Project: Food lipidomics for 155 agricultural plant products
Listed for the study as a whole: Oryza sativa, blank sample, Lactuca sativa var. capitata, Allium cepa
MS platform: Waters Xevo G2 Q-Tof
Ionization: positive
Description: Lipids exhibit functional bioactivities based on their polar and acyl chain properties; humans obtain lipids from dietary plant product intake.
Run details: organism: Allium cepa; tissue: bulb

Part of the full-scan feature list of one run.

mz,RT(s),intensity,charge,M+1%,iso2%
757.551,213,7.1e2,-,-,-
712.487,213,5.0e2,1,56,-
668.555,213,3.5e2,-,-,-
798.551,213,2.8e2,-,-,-
568.435,213,7.2e2,-,-,-
800.577,213,5.8e2,-,-,-
758.565,213,3.3e2,-,-,-
279.161,213,6.1e2,-,-,-
801.599,213,4.3e2,-,-,-
419.302,213,3.3e2,-,-,-
821.500,213,3.0e2,-,-,-
190.958,214,8.4e2,-,-,-
599.501,214,7.8e2,1,51,-
690.508,214,6.4e2,-,-,-
765.501,214,3.5e2,-,-,-
744.569,214,6.5e2,-,-,-
561.491,214,4.6e2,-,-,-
690.544,214,3.5e2,-,-,-
717.536,214,5.9e2,-,-,-
833.505,214,8.0e2,-,-,-
710.469,214,5.0e2,1,40,-
149.933,215,8.8e2,-,-,-
860.552,215,8.3e2,-,-,-
821.534,215,4.7e2,-,-,-
877.526,215,4.0e2,-,-,-
693.442,215,4.6e2,-,-,-
561.474,215,3.7e2,-,-,-
711.488,215,3.2e2,-,-,-
371.314,215,2.8e2,-,-,-
419.319,215,9.0e2,-,-,-
738.499,215,3.3e2,-,-,-
209.083,215,3.2e2,-,-,-
690.488,216,5.2e2,-,-,-
710.490,216,3.9e2,-,-,-
392.286,216,7.4e2,-,-,-
800.566,216,5.6e2,-,-,-
801.585,216,3.0e2,-,-,-
683.525,216,6.3e2,1,30,-
722.519,217,8.0e2,1,49,-
149.929,217,7.4e2,-,-,-
714.493,217,3.0e2,-,-,-
190.959,217,7.7e2,-,-,-
736.492,217,6.2e2,-,-,-
419.313,217,5.3e2,-,-,-
745.493,217,5.1e2,-,-,-
207.162,217,3.3e2,-,-,-
744.554,217,7.9e2,-,-,-
864.555,217,8.0e2,1,79,-
710.444,217,5.1e2,-,-,-
559.505,217,5.0e2,-,-,-
738.521,217,3.3e2,-,-,-
690.516,217,2.8e2,-,-,-
188.956,218,6.6e2,-,-,-
207.156,218,3.3e2,-,-,-
728.511,218,3.1e2,-,-,-
869.506,218,2.8e2,-,-,-
689.502,218,2.8e2,-,-,-
339.345,218,7.4e2,-,-,-
745.507,218,6.1e2,-,-,-
566.390,218,4.3e2,-,-,-
762.525,218,9.2e2,1,72,-
770.522,218,6.9e2,-,-,-
574.485,218,4.6e2,-,-,-
566.417,219,6.3e2,-,-,-
934.645,219,5.7e2,-,-,-
837.646,219,3.6e2,-,-,-
1465.127,220,9.7e2,1,39,-
1474.109,220,4.7e2,-,-,-
771.511,220,4.4e2,-,-,-
279.158,220,3.9e2,-,-,-
801.575,220,3.3e2,-,-,-
823.615,220,2.9e2,-,-,-
727.512,221,6.8e2,-,-,-
788.539,221,6.6e2,1,37,-
337.276,221,5.3e2,-,-,-
838.544,221,4.1e2,-,-,-
725.520,221,3.4e2,-,-,-
615.495,221,8.5e2,-,-,-
800.583,221,7.7e2,-,-,-
1568.087,221,7.1e2,-,-,-
170.131,221,6.9e2,-,-,-
608.458,221,4.2e2,-,-,-
724.525,223,8.7e2,-,-,-
190.960,223,5.9e2,-,-,-
569.421,223,5.6e2,-,-,-
551.424,223,3.7e2,-,-,-
568.424,224,9.3e2,-,-,-
782.543,224,5.0e2,-,-,-
209.085,224,3.5e2,-,-,-
419.320,224,2.8e2,-,-,-
776.545,225,4.0e2,-,-,-
821.455,225,3.0e2,-,-,-
338.345,226,5.6e2,-,-,-
806.584,228,5.7e2,-,-,-
772.511,228,3.3e2,-,-,-
739.498,230,8.8e2,-,-,-
802.533,230,5.9e2,-,-,-
766.538,230,5.4e2,-,-,-
1492.021,230,4.7e2,-,-,-
1465.052,230,4.1e2,-,-,-
867.591,230,3.0e2,-,-,-
767.531,230,2.9e2,-,-,-
429.376,230,7.0e2,-,-,-
755.532,230,3.8e2,-,-,-
392.289,231,5.6e2,-,-,-
770.508,231,5.5e2,-,-,-
1456.026,231,3.4e2,-,-,-
170.128,233,8.8e2,-,-,-
689.485,233,7.1e2,-,-,-
772.544,233,6.9e2,1,66,-
705.553,233,3.8e2,-,-,-
279.161,233,3.6e2,-,-,-
618.523,234,7.5e2,-,-,-
800.589,234,6.8e2,-,-,-
803.613,234,3.9e2,-,-,-
188.961,236,5.5e2,-,-,-
118.086,236,3.3e2,-,-,-
835.586,237,5.5e2,-,-,-
573.496,237,2.9e2,-,-,-
946.646,238,7.1e2,-,-,-
808.605,238,5.5e2,-,-,-
671.466,238,3.2e2,-,-,-
890.470,238,3.0e2,-,-,-
888.457,239,4.3e2,-,-,-
782.864,240,3.7e2,-,-,-
782.210,240,3.3e2,-,-,-
783.437,242,9.1e2,-,-,-
1497.115,242,5.7e2,-,-,-
603.525,242,4.0e2,-,-,-
763.497,242,3.7e2,-,-,-
190.958,244,6.5e2,-,-,-
1454.047,244,4.7e2,-,-,-
766.526,244,4.1e2,-,-,-
690.492,245,6.5e2,-,-,-
1472.088,249,7.7e2,-,-,-
808.586,249,5.7e2,-,-,-
1498.096,251,9.3e2,1,90,-
190.964,251,3.0e2,-,-,-
739.512,251,2.8e2,-,-,-
576.506,252,8.9e2,-,-,-
1540.140,252,7.4e2,-,-,-
1455.048,252,3.0e2,-,-,-
807.554,254,6.2e2,-,-,-
184.075,254,4.5e2,-,-,-
1572.157,255,4.1e2,-,-,-
759.692,255,3.2e2,-,-,-
1487.069,255,3.0e2,-,-,-
705.521,257,9.7e2,-,-,-
785.712,257,8.4e2,-,-,-
715.528,257,7.6e2,-,-,-
712.487,259,7.0e2,-,-,-
784.830,259,4.1e2,-,-,-
671.462,259,3.6e2,-,-,-
822.553,259,3.4e2,-,-,-
784.870,259,3.3e2,-,-,-
690.508,261,8.4e2,-,-,-
769.559,261,7.4e2,-,-,-
692.512,261,3.4e2,-,-,-
710.472,263,9.2e2,-,-,-
188.959,263,8.7e2,-,-,-
811.604,263,8.1e2,-,-,-
781.552,264,4.3e2,-,-,-
757.545,264,3.8e2,-,-,-
794.589,266,3.9e2,-,-,-
693.449,266,3.2e2,-,-,-
688.507,269,8.3e2,-,-,-
806.573,269,4.5e2,-,-,-
816.633,269,3.4e2,-,-,-
129.104,270,3.9e2,-,-,-
573.496,271,2.9e2,-,-,-
634.529,273,6.0e2,-,-,-
892.500,273,4.1e2,-,-,-
1574.230,273,3.5e2,-,-,-
824.559,273,2.8e2,-,-,-
149.926,274,5.6e2,-,-,-
780.550,274,4.8e2,-,-,-
714.511,274,3.5e2,-,-,-
188.957,275,8.1e2,-,-,-
710.485,275,6.7e2,-,-,-
786.420,276,5.6e2,3,81,-
690.504,276,3.7e2,-,-,-
766.523,278,5.5e2,-,-,-
798.591,278,5.0e2,-,-,-
689.489,278,4.8e2,-,-,-
620.523,278,4.1e2,-,-,-
573.478,279,4.6e2,-,-,-
620.505,279,3.2e2,-,-,-
815.610,280,3.9e2,-,-,-
118.086,280,3.2e2,-,-,-
671.473,280,2.8e2,-,-,-
732.544,281,5.2e2,-,-,-
756.551,281,3.6e2,-,-,-
167.030,281,2.8e2,-,-,-
712.500,284,6.5e2,-,-,-
710.477,284,6.1e2,-,-,-
671.462,284,4.8e2,-,-,-
777.624,284,4.2e2,-,-,-
171.150,284,3.7e2,-,-,-
650.563,285,2.9e2,-,-,-
188.954,286,8.7e2,-,-,-
170.127,286,7.4e2,-,-,-
714.501,287,2.8e2,-,-,-
750.623,288,4.1e2,-,-,-
654.597,288,3.7e2,-,-,-
678.581,288,2.8e2,-,-,-
662.578,289,6.8e2,-,-,-
656.473,289,6.7e2,1,36,-
677.587,289,5.8e2,-,-,-
746.563,290,8.9e2,-,-,-
725.416,290,7.5e2,1,26,-
766.674,290,5.6e2,-,-,-
704.572,290,4.9e2,1,58,51
649.569,290,4.7e2,-,-,-
708.585,290,3.9e2,-,-,-
338.346,290,3.0e2,-,-,-
676.551,292,6.9e2,-,-,-
690.515,292,5.6e2,1,45,-
716.513,292,4.3e2,-,-,-
692.557,292,3.8e2,-,-,-
663.569,292,3.5e2,-,-,-
392.291,292,4.9e2,-,-,-
118.083,292,3.3e2,-,-,-
1196.799,292,3.1e2,-,-,-
1168.804,293,8.2e2,-,-,-
209.080,293,4.1e2,-,-,-
778.629,293,3.4e2,-,-,-
619.512,293,3.0e2,-,-,-
612.179,294,9.6e2,1,27,-
712.488,294,5.5e2,-,-,-
767.663,294,3.1e2,-,-,-
584.524,295,6.4e2,-,-,-
716.522,295,3.6e2,-,-,-
149.021,295,8.4e2,-,-,-
801.634,295,4.3e2,-,-,-
129.101,295,3.0e2,-,-,-
779.642,295,2.8e2,-,-,-
815.651,295,5.2e2,-,-,-
587.510,295,4.6e2,-,-,-
842.609,295,3.0e2,-,-,-
781.628,295,2.8e2,-,-,-
763.600,296,4.0e2,-,-,-
663.577,296,3.3e2,-,-,-
573.480,296,6.1e2,-,-,-
803.642,296,4.0e2,-,-,-
129.105,296,3.7e2,-,-,-
780.644,296,4.1e2,-,-,-
171.148,296,3.8e2,-,-,-
167.035,296,3.0e2,-,-,-
710.465,296,5.0e2,-,-,-
798.666,296,3.8e2,-,-,-
118.087,296,3.2e2,-,-,-
129.098,296,3.0e2,-,-,-
690.513,297,9.6e2,-,-,-
279.155,297,4.2e2,-,-,-
842.589,297,3.6e2,-,-,-
712.474,297,3.4e2,-,-,-
149.024,297,7.8e2,-,-,-
802.631,297,7.7e2,-,-,-
693.436,297,7.1e2,1,57,-
790.625,297,6.8e2,-,-,-
149.926,297,5.2e2,-,-,-
789.646,297,5.2e2,-,-,-
691.499,297,5.7e2,-,-,-
627.475,297,3.5e2,-,-,-
711.473,297,4.6e2,-,-,-
392.280,297,4.4e2,-,-,-
695.465,297,3.5e2,-,-,-
780.633,298,5.0e2,-,-,-
587.503,298,3.1e2,-,-,-
584.510,299,3.5e2,-,-,-
338.339,299,3.0e2,-,-,-
118.085,299,3.3e2,-,-,-
538.518,299,3.1e2,-,-,-
715.506,299,3.3e2,-,-,-
170.117,299,2.8e2,-,-,-
800.596,299,2.8e2,-,-,-
671.460,299,4.4e2,-,-,-
710.484,300,5.1e2,-,-,-
171.144,300,4.7e2,-,-,-
209.081,300,5.0e2,-,-,-
798.551,301,3.0e2,-,-,-
170.129,302,9.6e2,-,-,-
830.667,302,9.5e2,1,56,-
910.534,302,5.4e2,-,-,-
664.382,302,4.0e2,-,-,-
796.537,302,6.7e2,-,-,-
736.522,302,6.6e2,-,-,-
810.588,302,5.4e2,-,-,-
594.536,302,5.1e2,-,-,-
750.510,302,4.4e2,-,-,-
685.433,302,4.0e2,-,-,-
199.178,302,3.6e2,-,-,-
909.540,302,3.3e2,-,-,-
800.601,302,3.2e2,-,-,-
666.554,304,7.4e2,1,22,-
701.405,304,6.9e2,-,-,-
908.522,304,5.2e2,-,-,-
708.517,304,5.1e2,-,-,-
689.504,304,4.0e2,-,-,-
909.502,304,2.8e2,-,-,-
689.477,304,4.9e2,-,-,-
681.582,304,4.5e2,-,-,-
639.581,304,4.3e2,-,-,-
693.436,305,4.9e2,-,-,-
338.342,305,3.0e2,-,-,-
725.430,307,5.7e2,-,-,-
1261.045,308,5.4e2,-,-,-
625.567,308,4.5e2,-,-,-
679.596,309,7.4e2,-,-,-
706.588,309,4.9e2,1,58,-
665.581,309,4.5e2,-,-,-
118.086,309,3.6e2,-,-,-
752.654,309,3.4e2,-,-,-
598.541,310,9.1e2,-,-,-
698.677,310,4.8e2,-,-,-
241.207,310,3.5e2,-,-,-
714.502,310,4.5e2,-,-,-
708.598,310,3.0e2,-,-,-
727.434,311,4.7e2,-,-,-
575.483,311,4.3e2,-,-,-
340.298,311,3.0e2,-,-,-
762.581,311,2.8e2,-,-,-
693.462,311,2.8e2,-,-,-
873.575,312,3.9e2,-,-,-
887.569,312,3.1e2,-,-,-
871.565,313,7.4e2,-,-,-
129.100,313,3.8e2,-,-,-
149.021,313,6.9e2,-,-,-
171.146,313,4.9e2,-,-,-
952.584,313,3.2e2,-,-,-
171.152,313,3.7e2,-,-,-
130.051,313,2.8e2,-,-,-
845.615,313,8.6e2,-,-,-
188.958,313,8.3e2,-,-,-
896.547,313,7.8e2,-,-,-
871.578,313,6.8e2,1,50,-
872.560,313,5.4e2,-,-,-
714.514,313,4.4e2,-,-,-
662.569,314,5.2e2,-,-,-
798.599,314,3.9e2,-,-,-
207.161,315,3.5e2,-,-,-
718.547,315,3.2e2,-,-,-
711.476,315,3.1e2,-,-,-
815.665,315,5.3e2,-,-,-
712.485,315,6.6e2,-,-,-
886.542,315,4.7e2,-,-,-
953.596,315,3.2e2,-,-,-
691.503,316,5.5e2,-,-,-
868.665,316,3.9e2,-,-,-
671.451,316,3.7e2,-,-,-
190.958,316,8.0e2,-,-,-
883.654,316,4.4e2,-,-,-
293.208,316,3.2e2,-,-,-
690.505,316,5.4e2,-,-,-
531.434,316,4.3e2,-,-,-
665.575,316,4.0e2,-,-,-
882.636,317,4.9e2,-,-,-
840.632,317,3.6e2,-,-,-
1019.737,317,3.4e2,-,-,-
871.589,317,5.3e2,-,-,-
762.594,317,4.4e2,-,-,-
111.093,317,2.8e2,-,-,-
1023.698,317,9.1e2,-,-,-
788.601,317,8.4e2,-,-,-
886.562,317,3.5e2,-,-,-
645.476,317,3.1e2,-,-,-
129.104,317,3.0e2,-,-,-
868.646,318,9.7e2,-,-,-
586.543,318,3.0e2,1,58,-
190.962,318,7.9e2,-,-,-
392.289,318,7.8e2,-,-,-
710.468,318,7.8e2,-,-,-
170.131,318,8.8e2,-,-,-
199.168,318,3.2e2,-,-,-
886.546,318,7.0e2,-,-,-
1023.680,318,6.9e2,1,99,-
712.494,318,6.0e2,1,47,-
1019.748,318,5.0e2,-,-,-
711.481,318,4.3e2,-,-,-
695.467,318,2.9e2,-,-,-
589.532,319,6.2e2,-,-,-
1024.710,319,4.1e2,-,-,-
713.487,319,3.6e2,-,-,-
756.552,319,3.4e2,-,-,-
756.528,319,5.4e2,-,-,-
815.637,319,7.6e2,-,-,-
895.553,319,5.5e2,-,-,-
828.695,319,7.5e2,-,-,-
589.509,319,2.8e2,-,-,-
693.457,320,5.8e2,-,-,-
774.593,320,4.9e2,-,-,-
815.620,320,4.4e2,1,57,-
591.510,320,3.3e2,-,-,-
806.664,320,2.9e2,-,-,-
188.960,320,8.8e2,-,-,-
691.505,320,4.8e2,-,-,-
552.438,320,4.3e2,-,-,-
338.339,320,3.5e2,-,-,-
710.447,320,3.3e2,-,-,-
689.493,320,5.8e2,-,-,-
